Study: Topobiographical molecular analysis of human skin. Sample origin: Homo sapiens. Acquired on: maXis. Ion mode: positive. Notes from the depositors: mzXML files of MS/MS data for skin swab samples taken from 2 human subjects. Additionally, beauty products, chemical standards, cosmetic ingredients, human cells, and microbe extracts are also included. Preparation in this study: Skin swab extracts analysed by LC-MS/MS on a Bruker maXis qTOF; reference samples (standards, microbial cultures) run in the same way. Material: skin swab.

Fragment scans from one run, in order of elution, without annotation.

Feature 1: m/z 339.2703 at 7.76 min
140.983 4 / 151.148 4 / 163.072 4 / 177.102 4 /
179.004 4 / 193.128 4 / 195.175 4 / 197.077 4 /
237.209 4 / 265.257 3 / 296.301 5 / 297.177 4 /
321.210 5 / 321.247 4 / 322.313 4 / 334.756 4 /
337.102 100

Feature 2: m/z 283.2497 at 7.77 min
95.085 21 / 97.064 20 / 107.083 28 / 111.116 24 /
121.100 34 / 125.095 47 / 135.116 61 / 137.130 26 /
139.110 42 / 143.105 21 / 149.131 49 / 153.127 35 /
163.147 33 / 167.142 34 / 177.163 38 / 181.156 29 /
191.178 37 / 195.173 21 / 209.190 21 / 247.241 100 /
248.242 27 / 265.251 64

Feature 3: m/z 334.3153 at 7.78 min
105.031 8 / 107.069 92 / 109.075 11 / 113.131 20 /
135.111 10 / 147.118 9 / 149.057 100 / 150.061 29 /
193.195 9 / 236.949 11 / 255.263 9 / 277.217 8 /
292.256 9 / 294.207 9 / 296.260 10 / 317.308 35 /
318.300 16 / 332.296 7

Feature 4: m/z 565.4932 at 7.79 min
95.084 4 / 109.102 5 / 121.098 5 / 125.094 5 /
137.132 4 / 139.107 5 / 141.164 4 / 149.131 5 /
151.145 4 / 163.146 4 / 227.198 5 / 247.240 17 /
248.239 6 / 265.250 100 / 266.255 23 / 267.255 5 /
283.261 52 / 284.265 28 / 529.491 9 / 530.501 5 /
547.505 7 / 548.504 6

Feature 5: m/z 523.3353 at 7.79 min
130.077 14 / 163.075 12 / 183.100 11 / 199.176 17 /
200.120 12 / 223.131 14 / 242.849 14 / 309.275 46 /
310.284 15 / 311.204 28 / 325.220 14 / 329.305 11 /
374.347 12 / 429.268 14 / 481.336 12 / 490.363 27 /
497.400 14 / 507.371 21 / 507.419 33 / 508.433 12 /
521.210 100 / 521.344 93

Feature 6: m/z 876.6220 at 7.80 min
133.085 38 / 147.120 19 / 172.988 20 / 176.106 24 /
199.142 21 / 205.140 23 / 213.113 20 / 214.048 19 /
271.291 19 / 313.289 22 / 322.181 19 / 467.335 19 /
473.116 19 / 485.320 21 / 523.358 37 / 525.439 20 /
552.068 19 / 575.410 23 / 834.890 19 / 859.641 100 /
860.645 93 / 861.642 20

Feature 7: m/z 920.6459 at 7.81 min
105.032 47 / 133.082 49 / 185.110 36 / 198.083 34 /
229.923 39 / 247.932 100 / 292.919 36 / 321.928 55 /
339.938 51 / 378.196 51 / 436.949 41 / 448.771 38 /
523.354 59 / 545.952 38 / 565.967 75 / 657.967 50 /
677.968 64 / 789.988 45 / 790.994 59 / 903.656 54 /
904.642 41 / 917.665 41

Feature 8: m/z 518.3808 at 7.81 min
97.101 7 / 105.032 9 / 123.082 6 / 125.095 10 /
134.084 6 / 135.081 6 / 177.089 18 / 185.118 8 /
215.126 9 / 227.125 71 / 228.131 8 / 243.121 36 /
245.137 100 / 246.143 20 / 278.178 6 / 313.273 98 /
314.276 7 / 365.136 7 / 481.346 18 / 483.365 48 /
484.369 21 / 515.357 6

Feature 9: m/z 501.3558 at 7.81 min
125.094 10 / 172.110 7 / 189.109 8 / 227.126 71 /
228.132 14 / 229.135 8 / 233.284 7 / 243.124 18 /
245.135 95 / 245.170 7 / 246.138 16 / 313.273 100 /
314.275 13 / 331.282 7 / 405.349 8 / 406.366 7 /
459.345 7 / 481.349 9 / 483.362 53 / 484.367 31 /
498.368 18 / 499.386 7

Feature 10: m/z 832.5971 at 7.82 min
113.063 15 / 133.086 20 / 163.072 21 / 178.114 21 /
233.081 13 / 243.047 13 / 244.170 14 / 249.163 13 /
261.106 13 / 264.160 13 / 268.150 13 / 309.187 23 /
313.306 16 / 365.132 15 / 405.317 13 / 459.392 13 /
521.348 31 / 522.344 13 / 815.604 100 / 816.616 27 /
817.617 27 / 830.550 14

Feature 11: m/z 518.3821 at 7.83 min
125.093 14 / 151.075 7 / 171.101 12 / 177.088 15 /
197.890 8 / 227.125 42 / 228.131 18 / 243.121 20 /
244.129 9 / 245.135 69 / 246.137 11 / 309.277 9 /
313.270 62 / 314.276 14 / 321.215 10 / 331.276 7 /
377.197 13 / 389.123 7 / 481.350 33 / 482.354 21 /
483.364 100 / 484.368 39

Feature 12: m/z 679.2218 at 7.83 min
95.049 5 / 149.097 5 / 164.079 5 / 254.222 5 /
283.267 5 / 309.133 8 / 318.211 5 / 319.219 5 /
337.103 56 / 338.104 18 / 338.231 5 / 339.115 5 /
365.013 5 / 365.133 100 / 365.345 5 / 366.135 43 /
435.768 6 / 648.239 5 / 658.484 5 / 662.512 5 /
675.501 9 / 677.506 8

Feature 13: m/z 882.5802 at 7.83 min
111.081 64 / 128.114 52 / 171.077 55 / 192.146 57 /
206.133 52 / 261.145 52 / 290.142 52 / 331.229 55 /
337.100 57 / 339.217 100 / 407.345 52 / 468.389 52 /
483.384 83 / 523.365 88 / 545.345 62 / 562.261 62 /
569.977 64 / 708.229 60 / 734.144 76 / 786.596 57 /
878.664 64 / 879.673 60

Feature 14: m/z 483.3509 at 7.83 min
91.050 31 / 125.129 30 / 133.083 45 / 141.092 34 /
141.116 31 / 147.102 31 / 169.088 32 / 189.106 69 /
205.103 39 / 210.111 30 / 227.128 100 / 233.075 29 /
239.155 31 / 239.237 34 / 240.161 38 / 311.250 30 /
355.324 30 / 385.313 31 / 435.364 51 / 464.404 43 /
480.384 61 / 481.363 94

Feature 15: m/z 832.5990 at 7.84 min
133.085 29 / 177.107 28 / 221.135 15 / 227.035 11 /
227.124 23 / 265.160 15 / 309.197 21 / 313.304 12 /
333.197 13 / 337.101 11 / 357.335 18 / 365.130 12 /
397.251 14 / 401.362 13 / 441.262 14 / 483.366 15 /
493.343 18 / 521.334 14 / 523.359 37 / 815.609 100 /
816.611 55 / 817.616 18

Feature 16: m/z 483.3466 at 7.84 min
113.059 27 / 114.127 23 / 125.093 23 / 135.115 26 /
141.112 39 / 171.101 100 / 172.103 28 / 189.117 47 /
227.130 100 / 239.140 23 / 241.256 27 / 246.225 24 /
261.129 24 / 281.193 51 / 343.289 27 / 356.243 27 /
386.316 24 / 420.490 24 / 436.371 24 / 446.366 31 /
480.384 36 / 481.363 97

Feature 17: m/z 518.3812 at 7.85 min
95.084 4 / 97.098 6 / 105.031 5 / 106.035 3 /
123.045 6 / 125.092 10 / 135.079 5 / 171.102 7 /
177.087 12 / 178.101 4 / 189.110 5 / 227.126 54 /
228.129 6 / 245.136 40 / 257.246 5 / 313.271 39 /
314.274 9 / 315.279 5 / 481.344 5 / 483.367 100 /
484.368 38 / 485.367 8

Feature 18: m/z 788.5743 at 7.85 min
99.115 8 / 117.085 8 / 133.085 33 / 135.097 8 /
177.109 13 / 221.135 9 / 248.010 8 / 265.162 9 /
266.177 8 / 313.308 9 / 337.107 10 / 353.215 11 /
357.334 23 / 365.136 16 / 397.239 10 / 548.335 10 /
683.514 8 / 771.458 12 / 771.584 100 / 772.578 44 /
773.504 9 / 773.585 19

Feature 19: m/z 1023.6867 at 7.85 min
107.084 4 / 245.138 4 / 359.187 4 / 386.231 4 /
389.221 4 / 427.340 6 / 439.316 4 / 483.365 6 /
484.372 9 / 502.338 4 / 509.375 5 / 519.389 6 /
521.215 6 / 521.348 5 / 522.340 4 / 523.359 100 /
524.362 54 / 525.364 12 / 529.270 5 / 537.392 4 /
603.296 4 / 829.597 4

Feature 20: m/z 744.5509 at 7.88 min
111.115 4 / 117.090 8 / 133.084 15 / 177.110 10 /
221.137 4 / 223.150 4 / 225.254 5 / 249.165 4 /
265.165 6 / 267.184 3 / 269.281 5 / 309.189 6 /
313.306 15 / 314.310 4 / 353.214 7 / 357.334 7 /
371.225 4 / 441.266 8 / 503.304 10 / 727.555 100 /
728.559 41 / 729.562 9

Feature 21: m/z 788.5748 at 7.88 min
111.047 20 / 133.083 53 / 141.087 18 / 184.078 35 /
187.149 16 / 215.137 18 / 219.121 16 / 221.135 27 /
261.106 16 / 338.085 18 / 365.129 25 / 425.368 17 /
449.318 21 / 455.369 18 / 473.276 17 / 476.352 18 /
502.373 22 / 616.745 18 / 736.569 17 / 771.585 100 /
772.587 57 / 786.528 18

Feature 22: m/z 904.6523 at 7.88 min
115.110 63 / 117.088 25 / 173.150 100 / 174.156 22 /
208.135 26 / 211.132 24 / 217.181 29 / 231.195 89 /
232.192 36 / 233.171 36 / 273.197 24 / 289.237 33 /
291.213 28 / 309.175 23 / 347.274 36 / 367.268 37 /
485.247 33 / 486.253 27 / 495.366 29 / 537.290 24 /
887.668 51 / 888.658 30

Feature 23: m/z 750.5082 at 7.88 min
133.091 10 / 135.120 12 / 136.116 10 / 138.136 10 /
151.109 12 / 173.150 22 / 177.114 18 / 231.191 15 /
269.710 12 / 289.230 12 / 337.098 30 / 365.136 17 /
369.268 11 / 437.221 13 / 484.352 11 / 503.974 12 /
729.560 24 / 731.559 13 / 746.590 82 / 747.589 100 /
748.085 11 / 748.594 24

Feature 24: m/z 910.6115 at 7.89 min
112.958 25 / 149.123 25 / 173.090 25 / 181.042 26 /
198.139 24 / 229.143 26 / 231.046 25 / 231.191 42 /
362.347 24 / 378.343 27 / 397.343 30 / 447.285 24 /
448.173 24 / 449.318 46 / 485.253 32 / 495.363 42 /
567.871 34 / 621.365 26 / 905.689 55 / 906.698 100 /
907.716 100 / 908.700 36

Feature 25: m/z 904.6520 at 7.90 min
115.110 25 / 116.111 14 / 117.090 15 / 149.084 14 /
173.154 82 / 174.153 14 / 177.150 14 / 199.153 17 /
231.192 100 / 290.239 20 / 333.200 15 / 347.278 43 /
366.143 16 / 378.363 32 / 383.316 31 / 405.319 17 /
463.273 24 / 485.251 31 / 591.381 15 / 887.667 36 /
888.676 48 / 889.667 15

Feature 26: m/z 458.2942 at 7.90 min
116.081 3 / 124.987 3 / 126.101 4 / 133.084 11 /
151.095 23 / 159.116 3 / 161.138 3 / 165.071 3 /
177.163 4 / 204.176 3 / 214.173 4 / 233.176 3 /
247.182 3 / 287.126 3 / 344.328 4 / 361.327 100 /
362.333 24 / 363.335 8 / 378.347 4 / 421.400 3 /
455.348 7 / 456.374 7

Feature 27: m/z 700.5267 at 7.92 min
117.089 5 / 133.084 14 / 163.073 6 / 177.110 16 /
178.112 4 / 221.136 9 / 265.161 9 / 269.283 4 /
309.188 8 / 313.307 17 / 314.310 5 / 337.099 7 /
357.332 12 / 459.277 14 / 639.499 4 / 683.527 100 /
684.531 44 / 685.532 13

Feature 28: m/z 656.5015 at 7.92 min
111.115 2 / 133.083 16 / 177.111 12 / 219.121 3 /
221.136 11 / 239.142 4 / 265.161 10 / 269.280 3 /
283.173 4 / 309.187 8 / 310.185 3 / 313.308 10 /
314.305 3 / 353.217 3 / 357.332 14 / 358.336 3 /
415.252 14 / 417.263 5 / 445.391 4 / 639.502 100 /
640.504 46 / 641.508 10

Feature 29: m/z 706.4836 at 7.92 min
133.082 5 / 163.075 6 / 177.083 6 / 222.145 5 /
242.204 5 / 249.147 5 / 265.176 5 / 337.106 5 /
344.161 5 / 365.134 100 / 366.133 30 / 376.211 8 /
409.289 5 / 413.211 5 / 431.224 5 / 552.325 6 /
685.535 8 / 686.535 8 / 702.564 20 / 703.566 29 /
704.411 5 / 704.571 10

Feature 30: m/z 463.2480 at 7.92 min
109.099 5 / 121.062 5 / 133.098 4 / 141.127 5 /
151.095 5 / 173.153 5 / 192.113 5 / 243.171 5 /
287.270 5 / 297.218 6 / 301.215 6 / 307.175 5 /
362.328 5 / 363.337 5 / 383.311 100 / 384.314 24 /
395.360 6 / 415.367 5 / 425.335 8 / 428.366 5 /
445.369 6 / 446.354 5

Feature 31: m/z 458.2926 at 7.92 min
97.105 5 / 115.112 6 / 129.079 5 / 136.125 6 /
137.132 5 / 151.096 44 / 155.183 5 / 173.129 5 /
179.196 5 / 183.054 5 / 189.162 5 / 205.156 5 /
215.137 6 / 227.167 5 / 248.197 6 / 323.256 5 /
361.327 100 / 362.332 43 / 363.335 6 / 421.314 5 /
455.379 6 / 456.346 5

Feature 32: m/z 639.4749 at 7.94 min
133.084 75 / 134.090 24 / 161.113 20 / 177.109 100 /
221.136 61 / 225.258 18 / 265.164 28 / 269.281 66 /
309.191 17 / 313.308 29 / 314.309 19 / 327.198 17 /
338.107 14 / 357.333 25 / 358.327 25 / 371.226 21 /
415.256 84 / 416.255 29 / 445.377 20 / 552.452 17 /
595.467 17 / 637.481 16

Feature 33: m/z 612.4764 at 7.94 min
133.084 15 / 161.114 4 / 177.110 10 / 221.136 9 /
225.257 2 / 239.143 3 / 265.160 4 / 269.282 4 /
283.171 3 / 309.189 3 / 313.308 17 / 327.204 4 /
353.212 2 / 357.333 9 / 358.340 3 / 371.226 16 /
372.230 3 / 507.425 3 / 551.451 3 / 595.475 100 /
596.479 40 / 597.481 10

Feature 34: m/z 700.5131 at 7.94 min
105.033 17 / 109.103 14 / 118.079 14 / 123.044 13 /
133.083 35 / 135.083 17 / 162.956 13 / 163.076 38 /
178.117 14 / 255.161 14 / 261.106 13 / 265.168 24 /
313.308 20 / 325.196 18 / 337.103 73 / 338.104 29 /
344.151 21 / 371.226 16 / 459.282 14 / 486.266 16 /
683.524 100 / 684.533 21

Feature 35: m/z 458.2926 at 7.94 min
133.085 14 / 141.092 7 / 145.072 6 / 151.094 27 /
161.136 6 / 211.236 6 / 231.227 7 / 257.192 7 /
321.196 7 / 327.228 7 / 340.263 6 / 361.329 100 /
362.333 51 / 378.356 15 / 379.364 7 / 423.349 9 /
434.072 7 / 439.311 7 / 439.411 7 / 448.863 9 /
455.327 17 / 456.341 20

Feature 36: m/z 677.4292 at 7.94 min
106.034 5 / 131.085 4 / 142.012 4 / 151.096 5 /
155.091 4 / 163.074 9 / 165.085 4 / 183.100 4 /
253.076 5 / 261.120 5 / 317.144 4 / 337.102 57 /
338.107 6 / 362.858 4 / 365.133 100 / 366.137 24 /
367.148 4 / 481.298 5 / 542.779 4 / 612.413 5 /
675.468 6 / 675.566 4

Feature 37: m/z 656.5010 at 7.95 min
89.058 3 / 117.090 4 / 133.085 17 / 134.088 3 /
155.175 3 / 177.111 12 / 221.135 7 / 225.254 4 /
265.163 5 / 269.283 4 / 309.189 5 / 313.308 17 /
314.309 6 / 357.335 12 / 358.335 8 / 415.253 10 /
416.254 4 / 551.448 4 / 595.482 4 / 639.502 100 /
640.504 46 / 641.507 7

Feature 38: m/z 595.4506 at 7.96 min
97.099 13 / 131.069 12 / 133.084 100 / 177.110 89 /
178.108 10 / 221.137 46 / 225.257 14 / 239.140 11 /
269.285 18 / 283.171 26 / 309.188 22 / 313.309 70 /
314.315 16 / 327.196 18 / 357.330 53 / 358.342 11 /
371.226 76 / 372.230 17 / 373.223 10 / 507.423 21 /
551.451 14 / 592.422 10

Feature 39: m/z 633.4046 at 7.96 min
125.094 27 / 149.053 41 / 149.077 22 / 195.142 26 /
204.185 20 / 214.100 23 / 259.166 19 / 280.178 20 /
303.216 15 / 337.097 32 / 365.138 20 / 365.195 15 /
378.200 24 / 419.361 19 / 434.279 20 / 477.255 21 /
593.157 19 / 597.440 28 / 630.540 14 / 631.420 21 /
631.479 100 / 631.539 38

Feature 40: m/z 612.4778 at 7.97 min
117.089 3 / 133.084 14 / 177.110 17 / 221.137 5 /
265.162 5 / 269.280 2 / 309.189 3 / 313.308 10 /
353.213 2 / 357.334 9 / 358.339 2 / 371.225 12 /
372.229 3 / 551.448 2 / 595.477 100 / 596.479 34 /
597.484 6

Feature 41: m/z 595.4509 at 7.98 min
117.090 43 / 131.070 48 / 133.084 63 / 161.119 44 /
177.111 100 / 217.139 52 / 221.144 76 / 225.252 76 /
265.170 43 / 285.014 43 / 313.307 76 / 326.294 43 /
328.208 52 / 339.201 46 / 357.339 61 / 463.392 52 /
515.407 94 / 551.457 46 / 562.247 43 / 570.494 54 /
592.410 59 / 592.891 44

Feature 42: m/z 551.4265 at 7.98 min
111.114 16 / 133.084 100 / 134.087 24 / 141.162 10 /
161.117 10 / 177.088 15 / 177.109 67 / 178.113 11 /
205.140 12 / 221.137 35 / 225.255 16 / 239.145 15 /
265.163 13 / 269.279 20 / 283.174 14 / 313.307 36 /
314.309 20 / 327.199 73 / 328.200 13 / 357.333 28 /
463.402 14 / 471.355 10

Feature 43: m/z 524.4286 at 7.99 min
133.085 8 / 177.111 7 / 221.136 3 / 283.173 17 /
284.176 2 / 313.308 8 / 357.333 3 / 507.424 100 /
508.427 28 / 509.429 5

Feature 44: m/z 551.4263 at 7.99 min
97.098 11 / 131.070 7 / 133.084 100 / 155.178 16 /
177.085 7 / 177.110 60 / 221.136 20 / 225.256 15 /
239.146 16 / 265.161 20 / 266.171 7 / 269.283 15 /
313.307 31 / 314.311 11 / 327.199 56 / 328.198 12 /
357.330 16 / 358.334 9 / 471.361 10 / 507.423 19 /
508.428 12 / 548.379 7

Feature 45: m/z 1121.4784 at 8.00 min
105.031 51 / 129.070 38 / 177.089 64 / 221.110 38 /
256.166 45 / 311.957 38 / 316.988 45 / 321.165 42 /
321.831 40 / 483.259 38 / 496.363 44 / 498.389 47 /
545.234 100 / 546.235 42 / 599.278 69 / 745.335 67 /
746.346 95 / 799.380 45 / 867.593 42 / 999.484 78 /
1117.534 65 / 1117.596 45

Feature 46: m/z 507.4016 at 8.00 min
111.116 8 / 113.129 7 / 117.092 14 / 125.131 14 /
133.084 98 / 177.111 64 / 178.115 10 / 195.121 11 /
221.137 11 / 225.256 14 / 239.150 19 / 265.164 8 /
269.284 13 / 283.174 100 / 284.174 15 / 285.174 11 /
313.307 48 / 314.311 18 / 357.336 22 / 358.341 7 /
419.368 13 / 463.400 8

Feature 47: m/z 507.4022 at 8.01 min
125.129 6 / 131.071 7 / 133.084 100 / 134.088 7 /
141.162 7 / 177.111 86 / 178.113 9 / 195.121 13 /
221.136 12 / 225.255 13 / 239.147 7 / 265.163 10 /
269.283 15 / 283.174 73 / 284.175 11 / 313.310 30 /
357.334 11 / 358.342 7 / 419.373 11 / 427.343 6 /
463.399 24 / 464.404 5

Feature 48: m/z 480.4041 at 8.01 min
133.085 10 / 177.110 5 / 239.148 19 / 313.308 5 /
463.398 100 / 464.401 19 / 465.404 3

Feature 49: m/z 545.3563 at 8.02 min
95.082 45 / 115.055 45 / 141.108 51 / 161.091 45 /
173.080 49 / 206.135 57 / 215.143 43 / 235.138 59 /
239.145 47 / 241.160 43 / 261.105 100 / 271.151 41 /
273.697 43 / 337.104 80 / 424.376 43 / 451.348 49 /
464.400 45 / 466.411 47 / 501.338 75 / 513.328 45 /
513.400 43 / 543.362 45

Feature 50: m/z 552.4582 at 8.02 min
91.054 19 / 95.082 21 / 121.064 28 / 133.083 26 /
177.084 22 / 177.108 19 / 221.144 22 / 243.174 22 /
250.908 24 / 300.263 20 / 327.201 28 / 349.312 20 /
367.139 20 / 369.218 20 / 408.260 22 / 419.358 21 /
463.395 32 / 502.142 26 / 507.423 100 / 508.433 21 /
535.435 31 / 535.527 26

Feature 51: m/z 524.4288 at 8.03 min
133.084 10 / 177.110 11 / 221.135 4 / 239.145 2 /
265.164 3 / 269.283 2 / 283.173 16 / 284.176 3 /
313.307 9 / 314.310 2 / 357.333 5 / 463.395 2 /
507.424 100 / 508.427 34 / 509.430 7

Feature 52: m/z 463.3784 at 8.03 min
111.117 4 / 113.131 6 / 127.147 5 / 133.084 78 /
134.090 7 / 141.165 4 / 151.094 12 / 155.175 6 /
169.192 4 / 177.110 33 / 178.115 4 / 195.121 19 /
221.136 6 / 225.256 10 / 239.147 100 / 240.150 8 /
269.281 6 / 313.308 21 / 314.312 5 / 357.331 10 /
419.372 13 / 420.377 6

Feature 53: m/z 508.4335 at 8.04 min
97.019 5 / 128.055 4 / 133.083 7 / 163.108 4 /
171.173 4 / 191.106 5 / 193.123 5 / 201.168 4 /
221.136 6 / 233.090 5 / 239.150 9 / 283.172 7 /
287.139 4 / 313.308 4 / 406.346 5 / 407.353 5 /
419.382 8 / 427.337 100 / 428.341 33 / 463.398 31 /
464.397 6 / 465.416 5

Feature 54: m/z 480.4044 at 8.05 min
133.084 16 / 151.095 2 / 177.090 3 / 177.110 7 /
221.137 2 / 239.147 23 / 240.148 4 / 313.308 7 /
357.334 4 / 419.371 2 / 463.397 100 / 464.399 30 /
465.405 6

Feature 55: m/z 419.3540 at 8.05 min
107.070 3 / 111.118 3 / 127.146 4 / 133.084 67 /
134.087 4 / 139.145 2 / 141.163 5 / 151.095 15 /
155.178 3 / 169.193 3 / 177.110 19 / 178.115 4 /
195.121 100 / 196.124 12 / 197.121 2 / 225.256 4 /
269.281 3 / 313.305 9 / 314.318 4 / 331.322 2 /
375.345 3 / 376.346 2

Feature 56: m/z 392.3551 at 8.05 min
127.148 2 / 133.085 26 / 134.087 2 / 141.162 3 /
151.095 100 / 152.098 5 / 225.257 3 / 269.283 4 /
313.306 6 / 314.311 2 / 375.345 84 / 376.348 23 /
377.351 3

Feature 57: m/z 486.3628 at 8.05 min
133.083 14 / 134.091 6 / 149.055 6 / 151.095 7 /
159.131 6 / 195.121 27 / 196.123 6 / 229.144 7 /
254.200 8 / 255.276 6 / 299.294 8 / 306.165 7 /
343.336 7 / 359.134 6 / 360.182 6 / 405.353 100 /
405.425 7 / 406.358 36 / 424.331 7 / 454.352 7 /
466.420 7 / 470.376 6

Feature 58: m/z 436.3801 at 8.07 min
133.084 11 / 151.094 3 / 177.110 8 / 195.121 30 /
196.124 2 / 313.309 4 / 419.371 100 / 420.374 19 /
421.376 3

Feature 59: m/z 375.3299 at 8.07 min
107.069 8 / 127.148 5 / 133.086 27 / 134.087 3 /
141.163 4 / 151.095 100 / 152.098 9 / 153.099 3 /
153.159 2 / 154.162 3 / 169.194 4 / 225.255 4 /
313.310 2 / 331.323 2

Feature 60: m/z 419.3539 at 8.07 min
107.067 13 / 113.095 8 / 113.131 8 / 116.061 11 /
123.931 9 / 127.148 26 / 133.084 70 / 151.113 8 /
152.096 9 / 153.161 9 / 169.197 10 / 175.016 9 /
177.110 38 / 195.121 100 / 196.125 26 / 227.182 9 /
266.064 9 / 271.943 9 / 313.301 22 / 375.349 17 /
397.065 8 / 405.356 13
